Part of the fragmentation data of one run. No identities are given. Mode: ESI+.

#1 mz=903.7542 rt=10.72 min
604.5370/100.0,603.5330/57.5,602.5210/38.0,606.5522/33.3,601.5173/20.3,605.5471/18.7,886.7883/11.4,630.5531/6.0,578.5218/3.6,629.5482/2.7,
577.5146/2.2

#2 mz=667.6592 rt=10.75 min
370.3550/100.0,369.3513/78.7,161.1330/4.4,147.1171/4.0,243.2111/2.9,135.1172/2.8,175.1484/2.4

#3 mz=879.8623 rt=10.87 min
606.5524/100.0,580.5359/89.8,578.5209/88.7,579.5328/51.1,605.5486/50.6,577.5173/50.4,862.7905/2.7

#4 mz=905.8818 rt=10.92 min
606.5506/100.0,604.5360/67.0,605.5475/55.4,603.5316/35.8,632.5654/12.2,608.5662/8.9,578.5188/6.6,607.5621/5.5,631.5589/5.2,888.7971/5.2,
577.5173/4.1,576.5044/2.9

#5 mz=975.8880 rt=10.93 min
88.1129/100.0,89.1171/10.8,579.5139/8.3,181.0892/5.6,369.3484/4.7,958.7690/4.6,957.9296/3.7,370.3504/3.5,370.3655/3.3,89.1261/3.3,
695.6069/3.1,648.6051/3.0

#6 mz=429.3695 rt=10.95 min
429.3689/100.0,165.0886/41.7,383.3304/19.1,179.1093/4.3,102.1270/3.3

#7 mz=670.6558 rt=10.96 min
370.3549/100.0,371.3578/71.0,369.3516/42.5,369.1866/3.7,161.1321/2.8,204.1857/2.2

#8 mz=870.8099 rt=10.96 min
582.5414/100.0,581.5419/76.6,583.5514/63.3,580.5322/27.1,750.5886/9.4,579.5375/8.3,370.3488/5.5,810.5595/4.9,783.5892/4.8,768.5761/3.2,
580.7477/2.8,573.4819/2.7

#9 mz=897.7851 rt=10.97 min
897.7819/100.0,810.5971/14.4

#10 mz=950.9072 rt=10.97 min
950.9036/100.0,102.1283/27.3,879.7570/3.4,631.5677/1.4,633.5738/1.2,947.8188/1.1,60.0851/1.0

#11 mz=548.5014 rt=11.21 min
475.4100/100.0,149.0592/86.7,548.5090/67.9,419.3456/63.4,531.4037/61.8,451.3719/57.5,167.0706/43.6,468.3814/41.8,468.4063/33.5,88.1131/29.1,
419.3730/23.8,531.4814/17.8,102.1269/7.8,317.1055/6.9,107.0498/4.0,107.0614/4.0

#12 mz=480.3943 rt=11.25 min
88.1121/100.0,89.1168/56.3,480.3874/14.8,102.1310/12.0,445.2925/4.9

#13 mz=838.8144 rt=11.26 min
565.5513/100.0,838.8218/64.9,773.5527/40.0,537.5170/24.5,778.6030/17.7,761.5090/17.5,398.3961/17.2,761.4772/15.0,184.0722/12.3,761.4971/11.3,
551.4968/10.7,821.7982/10.4,803.2086/10.3,803.5815/7.7,551.5228/6.4,397.3887/5.4,649.6422/4.6,537.4942/4.2

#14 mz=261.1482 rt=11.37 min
98.9770/100.0,158.9987/32.2,244.1279/29.0,159.0388/23.4,141.0060/16.5,140.0017/16.5,160.0013/11.7,116.9803/5.0

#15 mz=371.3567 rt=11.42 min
371.3592/100.0,268.9807/15.4,129.0485/10.7,266.9811/7.7,88.1134/7.4,354.3776/5.9,354.2209/5.9,59.0614/3.6,354.3471/3.0,111.0416/2.5,
161.1325/2.0,101.0627/1.6

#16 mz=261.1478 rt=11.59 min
98.9767/100.0,159.0004/71.8,178.0108/68.4,160.0348/50.5,99.9829/28.5,141.0021/27.1,139.9993/27.0,102.9681/23.1,159.9990/21.6,56.9703/8.6,
116.9837/6.2

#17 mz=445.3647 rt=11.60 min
445.3667/100.0,137.0589/19.6,221.1181/16.6,385.1978/16.4,324.9829/15.1,385.3405/10.9,175.1097/7.4,102.1299/2.8

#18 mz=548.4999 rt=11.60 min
548.5040/100.0,531.3956/65.6,149.0576/48.8,531.4178/47.7,475.4003/46.6,419.3636/34.0,451.3636/32.8,107.0476/30.7,475.4255/30.7,167.0684/28.7,
468.3826/10.3,102.1287/9.6,419.3362/4.9,177.1184/3.2,104.9980/2.4

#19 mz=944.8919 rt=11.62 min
944.8917/100.0,647.6328/67.8,645.6172/63.8,671.6309/18.7,601.5153/18.0,927.8622/12.3,673.6365/7.0,369.3548/7.0,671.5743/4.1,603.5345/3.1,
573.4807/2.5,643.6052/2.1,575.5056/1.8,649.6622/1.4

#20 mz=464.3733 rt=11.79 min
74.0978/100.0,464.3691/83.4,447.1139/60.9,429.0872/35.9,343.0161/35.6,431.0815/29.6,341.0123/25.2,88.1134/23.6,447.3404/22.3,223.0639/18.5,
149.0223/18.2,102.1292/14.1,149.0451/13.6,361.0274/11.8,404.2149/10.0,446.3829/9.2,429.3706/8.3,282.0424/8.3

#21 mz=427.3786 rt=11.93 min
344.9830/100.0,427.3747/43.9,165.0941/43.7,102.1295/28.6,410.3057/25.8,185.1213/17.4,177.0944/11.3

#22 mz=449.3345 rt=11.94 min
449.3358/100.0,59.0621/73.9,369.2920/12.9,302.9551/6.7,362.9580/5.5,362.9733/5.5,342.9363/5.3,389.1833/3.8

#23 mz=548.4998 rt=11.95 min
475.4178/100.0,419.3525/97.0,531.4131/84.2,149.0590/62.7,548.5076/59.6,167.0714/27.7,489.2440/24.0,107.0497/22.9,468.3875/15.8,163.1130/8.9,
205.1165/8.3,451.3580/7.0,102.1288/6.8,531.4684/6.4,531.4891/5.2,88.1122/4.7,335.1283/4.2,531.3052/3.5

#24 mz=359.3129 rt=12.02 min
342.0977/100.0,298.9473/19.9,299.0458/9.1,136.9342/8.8,256.9811/8.2,88.1144/7.8,341.0895/7.7,316.9576/6.0,342.2382/5.2,212.9804/4.7,
341.1617/4.2,238.9489/4.1,239.0141/4.1,257.9655/3.6,240.9805/3.5,341.3011/3.5,142.9642/3.4,152.0589/3.3

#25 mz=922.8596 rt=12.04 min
922.8536/100.0,623.5746/69.5,649.5919/46.5,369.3498/21.4,837.6524/11.8,515.4082/10.0,601.5221/8.1,862.5755/6.6,905.8199/6.2,537.4943/6.2,
649.6299/6.2,623.5371/5.6,532.4490/4.2,905.8627/4.2,367.3287/4.0,339.2860/3.8,862.4968/3.8,575.4859/3.7

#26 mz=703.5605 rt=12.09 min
703.5632/100.0,685.5535/19.0,615.4752/18.4,184.0728/9.0,335.2195/5.4,614.4674/5.3,686.5637/4.3,317.2091/4.2,632.4823/3.6,247.1274/3.0,
355.0742/2.2,563.4336/2.1,446.1235/1.8,589.4577/1.6,407.3265/1.6,281.0509/1.4,195.0998/1.3,319.2281/1.2

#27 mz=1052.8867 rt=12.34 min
814.7192/100.0,1052.9005/92.2,579.4397/31.2,635.5034/29.5,1035.8755/20.3,815.7249/3.1,547.4142/2.3,979.8049/2.2

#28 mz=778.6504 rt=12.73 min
743.6193/100.0,778.6536/75.3,761.6287/28.2,473.3279/18.9,491.3383/16.9,221.0483/11.3,237.0435/11.0,725.6085/6.5,731.5744/4.6,507.3370/4.5,
479.2997/4.4,461.2928/3.9,760.6507/2.6,209.0139/2.6,116.1442/2.4,225.0050/2.4,489.3229/2.2,253.0407/2.1

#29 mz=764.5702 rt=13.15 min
764.5703/100.0,579.5312/36.8,102.1282/10.7,253.2509/1.2,88.1132/0.8,184.0751/0.8

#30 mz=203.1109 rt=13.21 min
101.0088/100.0,82.9991/68.5,143.0544/45.9,119.0193/26.6,161.0672/25.7,101.9498/19.4,203.1092/17.7,143.0199/16.1,161.9680/12.5,143.0347/9.9,
173.1105/9.5,161.0943/7.9,111.0051/7.6,161.0521/6.6,161.0278/6.6,151.0766/6.4,129.0702/5.9,185.0822/5.6

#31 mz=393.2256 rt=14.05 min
149.0229/100.0,150.0262/91.7,151.0278/57.8,167.0327/11.9,168.0374/11.0,281.1616/9.0,169.0381/7.9,272.9407/7.9,71.0867/4.9,280.1611/4.1,
263.1563/3.7,332.9359/3.2,113.1331/3.1,121.0298/2.7,311.1289/2.4,57.0715/2.4,290.9519/2.4,271.9387/2.2

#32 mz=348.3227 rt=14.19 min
348.3258/100.0,295.2263/95.1,331.2481/38.7,313.2742/32.6,277.2154/25.6,331.2851/19.8,313.2370/19.1,276.8937/17.9,185.1170/9.2,294.9068/9.0,
202.0000/8.8,113.0605/8.0,239.2390/7.1,331.0050/6.6,88.1137/5.7,98.9853/5.1,244.0449/5.0,331.1853/4.4

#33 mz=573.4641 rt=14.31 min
573.4617/100.0,59.0630/31.0,415.2738/9.2,413.2598/8.0,182.1906/6.1,183.1940/4.6,88.1125/4.0,513.1249/3.8,513.2463/3.8,453.1850/3.6,
513.1776/2.6,453.1723/1.2

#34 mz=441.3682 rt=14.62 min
441.3674/100.0,380.9448/63.9,88.1134/39.1,321.2096/29.3,380.9796/23.2,364.2002/22.7,383.3047/17.5,298.9473/10.3,180.9789/8.0,59.0646/2.3

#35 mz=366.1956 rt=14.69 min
279.0934/100.0,88.1132/38.1,201.0456/14.8,366.1988/13.4,325.1363/2.4

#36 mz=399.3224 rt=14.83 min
399.3247/100.0,338.9676/52.1,299.1611/35.9,381.3156/24.2,199.0730/19.4,256.9637/18.7,356.9800/9.2,339.1546/5.4,274.9746/4.8,101.0961/3.7,
173.0968/3.4,296.2930/3.1,88.1147/2.9,57.0727/2.8,180.9790/2.3,175.1143/2.3,339.0571/2.2,59.0624/1.7

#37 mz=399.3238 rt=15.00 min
399.3251/100.0,338.9671/46.3,299.1617/31.4,381.3147/21.4,199.0729/17.0,256.9624/11.7,356.9770/6.7,173.0953/5.5,274.9778/4.6,98.9798/3.8,
339.1580/3.8,180.9768/2.9,88.1126/2.2,269.1887/2.1,101.0982/2.1,279.0768/1.8,102.1302/1.7,175.1113/1.7

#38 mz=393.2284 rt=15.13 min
149.0228/100.0,150.0265/91.3,151.0284/56.4,167.0335/10.5,168.0369/9.1,169.0383/7.1,281.1645/7.0,272.9407/6.1,71.0876/5.1,280.1641/4.3,
290.9481/4.0,57.0728/2.9,332.9754/2.6,333.0273/2.3,113.1320/2.1,121.0282/2.0

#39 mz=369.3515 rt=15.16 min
266.9791/100.0,369.3514/67.3,164.9533/23.1,182.9649/12.9,192.9594/8.1,161.1319/8.0,327.0785/7.6,311.1248/5.9,267.0430/5.3,133.1024/5.0,
265.0180/4.9,147.1142/4.9,88.1114/4.5,309.0218/4.4,178.9602/3.9,215.1817/3.8,249.0471/3.6,135.1173/3.0

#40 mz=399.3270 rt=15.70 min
399.3239/100.0,338.9675/52.4,299.1602/29.2,199.0718/21.2,381.3136/20.8,256.9640/19.9,339.1537/11.0,356.9782/9.9,274.9745/5.6,173.0938/5.1,
279.0518/3.3,57.0717/3.1,353.3282/2.8,101.0949/2.7,88.1124/2.3,382.2012/1.9,296.2916/1.9,98.9867/1.7

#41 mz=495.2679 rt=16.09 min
413.2651/100.0,495.2619/12.3,301.1418/4.3,374.9307/3.8,102.1275/2.7

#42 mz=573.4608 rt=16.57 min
573.4615/100.0,59.0626/34.0,513.1995/12.3,415.2688/9.9,453.1801/6.4,182.1903/6.1,513.1564/1.4

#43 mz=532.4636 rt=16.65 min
515.4115/100.0,329.2136/39.4,143.0160/35.6,161.0269/4.3,413.2887/4.0,115.0223/3.6,55.0204/3.5,89.0064/2.7,347.2225/2.5

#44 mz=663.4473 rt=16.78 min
663.4496/100.0,551.3267/35.2,495.2627/29.4,607.3943/20.7,607.3704/13.0,439.2071/9.2,603.2545/8.7,547.3124/8.3

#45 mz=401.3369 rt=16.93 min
401.3411/100.0,88.1134/22.6,341.0965/15.7,289.0683/12.4,383.3288/11.9,89.1160/8.2,365.3251/7.0,301.1437/4.2,280.9298/4.1,296.9532/3.9,
59.0613/3.6,340.9779/3.4,175.1111/2.8,340.9049/2.2,141.0536/1.8,296.9632/1.6,105.0302/1.6,253.1908/1.5

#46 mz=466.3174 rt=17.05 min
88.1139/100.0,466.3228/78.4,343.0138/17.9,319.9770/4.3,305.1148/4.2

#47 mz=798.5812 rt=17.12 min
391.2842/100.0,149.0236/21.3,279.1588/10.0,167.0350/6.1,261.1482/3.4,113.1327/2.2

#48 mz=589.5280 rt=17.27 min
59.0635/100.0,413.2636/69.2,414.2780/36.7,442.3291/25.3,88.1121/7.5

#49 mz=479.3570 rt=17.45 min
88.1131/100.0,89.1165/20.3,377.0197/2.1

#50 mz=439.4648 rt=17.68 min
88.1130/100.0,102.1277/65.7,214.9544/47.7,439.4642/26.1,422.3521/25.6,352.3564/23.4,256.9697/22.2,379.0216/18.9,319.1969/11.1,352.1121/10.4,
318.9389/9.9,338.0875/7.6,149.0184/5.1,269.0749/4.5,318.9775/3.7,275.0048/2.3,258.9634/2.2,232.9605/2.1

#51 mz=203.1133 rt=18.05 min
101.0087/100.0,82.9996/53.7,143.0553/31.6,119.0206/30.9,161.0647/27.5,143.0169/17.5,203.1146/15.8,101.9540/13.3,161.0330/12.6,125.0214/9.5,
186.1145/7.7,111.0070/6.0,162.0204/5.4,161.0213/5.4,102.0127/4.3,83.9996/3.9,120.0168/3.1,100.9839/2.8

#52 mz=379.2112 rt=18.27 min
214.9538/100.0,256.9643/25.0,258.9619/23.9,232.9627/16.5,172.9430/12.1,274.9755/10.3,275.0147/10.3,149.0222/9.2,276.9575/9.1,319.0025/7.2,
256.9951/4.2,336.9669/4.1,318.9619/4.0,196.9400/4.0,98.9764/3.4,154.9339/3.2,276.9759/3.1,294.9690/2.6

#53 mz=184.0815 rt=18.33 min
101.0083/100.0,82.9992/91.8,124.0235/63.6,161.0677/51.3,143.0569/43.8,184.0847/30.5,143.0132/24.6,119.0199/11.2

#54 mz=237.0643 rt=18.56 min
98.9758/100.0,158.9965/52.4,159.0329/24.8,177.0088/14.7,219.0529/11.2,195.0355/9.9,177.0430/9.6,116.9678/9.6,116.9861/7.0,219.0190/5.1,
56.9675/3.3,54.9874/3.1,96.9978/2.9,71.9529/2.7

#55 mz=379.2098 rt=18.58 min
214.9533/100.0,256.9624/30.5,258.9624/23.4,232.9636/22.8,172.9432/14.0,275.0095/11.8,274.9742/8.8,256.9976/8.4,149.0240/8.3,276.9544/7.8,
154.9329/7.6,196.9412/7.4,293.0159/6.6,319.0023/5.8,276.9816/5.4,337.0088/5.0,250.9710/3.7,112.9211/3.4

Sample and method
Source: Homo sapiens
Clinical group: control
Material: plasma
Study: Metabolomics Workbench ST000663 - GNPS - Metabolic Syndrome Plasma Lipidomics
Accession: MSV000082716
